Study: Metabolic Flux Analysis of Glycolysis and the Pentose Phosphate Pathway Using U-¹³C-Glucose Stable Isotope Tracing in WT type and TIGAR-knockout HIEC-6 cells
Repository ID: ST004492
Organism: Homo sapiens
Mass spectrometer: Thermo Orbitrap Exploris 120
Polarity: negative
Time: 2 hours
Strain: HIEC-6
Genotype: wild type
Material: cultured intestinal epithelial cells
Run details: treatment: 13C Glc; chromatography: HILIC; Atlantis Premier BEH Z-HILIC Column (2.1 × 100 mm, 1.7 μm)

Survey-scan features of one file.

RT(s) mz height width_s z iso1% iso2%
80 126.905 3.8e5 1 - - -
80 163.840 3.7e5 1 - - -
80 154.947 2.1e5 7 - - -
81 198.088 1.9e6 2 1 10 -
81 126.905 1.8e6 2 - - -
81 226.830 3.6e5 2 - - -
81 168.990 4.9e5 2 - - -
82 160.936 1.1e6 3 - - -
82 117.929 8.9e5 2 - - -
82 127.051 4.0e5 4 1 7 -
82 139.051 2.0e5 4 - - -
82 136.892 8.5e5 6 - - -
82 114.934 4.3e5 3 - - -
82 597.305 3.6e5 25 - - -
82 315.027 2.3e5 4 1 13 -
82 168.989 4.8e5 4 - - -
82 119.947 3.1e5 17 - - -
83 223.028 1.6e6 17 - - -
83 160.935 1.1e6 2 - - -
83 279.039 5.8e5 4 1 10 32
83 92.928 2.3e5 16 - - -
83 200.056 2.2e5 4 - - -
83 243.062 1.3e6 4 1 12 -
83 159.939 4.7e5 8 - - -
83 191.984 2.4e5 3 1 6 -
83 160.936 1.0e6 3 - - -
84 234.957 3.1e5 3 1 8 -
84 251.970 2.7e5 4 1 8 -
84 250.972 1.9e5 4 1 10 37
84 146.966 3.8e5 5 - - -
84 321.019 1.8e5 4 - - -
85 192.067 2.9e5 2 - - -
86 135.895 2.6e5 8 - - -
86 121.030 1.2e6 2 - - -
86 168.989 4.8e5 3 - - -
86 112.052 1.2e6 4 1 4 -
86 92.928 2.1e5 3 - - -
86 190.037 1.9e5 5 - - -
87 118.927 2.9e5 6 - - -
87 154.947 2.9e5 9 - - -
87 99.926 2.4e5 24 - - -
87 117.929 1.2e6 6 - - -
87 114.934 5.4e5 1 - - -
87 235.974 1.7e6 2 - - -
87 121.030 1.2e6 2 1 9 -
87 192.067 6.6e5 4 1 14 -
87 114.949 3.0e5 13 - - -
87 85.004 2.5e5 2 - - -
88 168.990 4.2e5 2 - - -
88 83.025 3.7e5 1 - - -
88 110.976 1.7e5 1 - - -
88 136.892 7.1e5 7 - - -
88 234.976 1.2e6 25 - - -
88 110.976 2.6e5 2 - - -
89 288.102 1.8e5 7 1 14 -
89 83.025 8.2e5 2 1 4 -
89 92.928 2.2e5 3 - - -
91 83.025 5.1e5 2 - - -
91 159.939 3.8e5 5 - - -
91 271.940 2.7e5 29 - - -
91 160.936 1.0e6 5 - - -
91 163.840 2.4e5 4 - - -
92 234.991 2.8e5 3 1 8 -
92 121.030 2.8e5 3 - - -
92 92.928 1.8e5 2 - - -
92 141.017 1.4e6 7 1 5 -
92 116.972 3.0e5 2 - - -
93 209.046 6.9e5 4 1 13 -
93 159.939 3.7e5 2 - - -
93 118.927 2.2e5 4 - - -
93 143.991 1.8e5 5 - - -
93 114.934 3.4e5 2 - - -
94 146.966 5.9e5 2 - - -
94 119.947 2.9e5 7 - - -
94 201.026 2.3e5 30 - - -
94 143.991 1.8e5 2 - - -
94 208.119 3.3e5 3 1 12 -
94 190.859 3.6e5 1 - - -
94 146.863 2.7e5 1 - - -
94 192.856 2.4e5 1 - - -
95 217.878 1.0e6 1 - - -
95 161.914 7.6e5 1 - - -
95 106.918 7.0e5 1 - - -
95 173.882 5.6e5 1 - - -
95 144.866 2.9e5 2 - - -
95 73.029 2.7e5 9 - - -
95 245.885 1.8e5 3 - - -
95 456.839 3.0e5 3 - - -
96 201.906 6.7e5 3 - - -
96 401.899 9.6e5 3 - - -
96 316.921 4.9e5 3 - - -
96 656.832 3.9e5 2 - - -
96 417.873 3.6e5 3 - - -
96 245.887 3.5e5 3 - - -
96 541.816 2.4e5 3 - - -
96 741.809 2.3e5 2 - - -
96 688.780 1.8e5 2 - - -
96 203.087 1.6e6 2 - - -
96 225.927 1.5e6 3 - - -
96 161.914 1.3e6 3 - - -
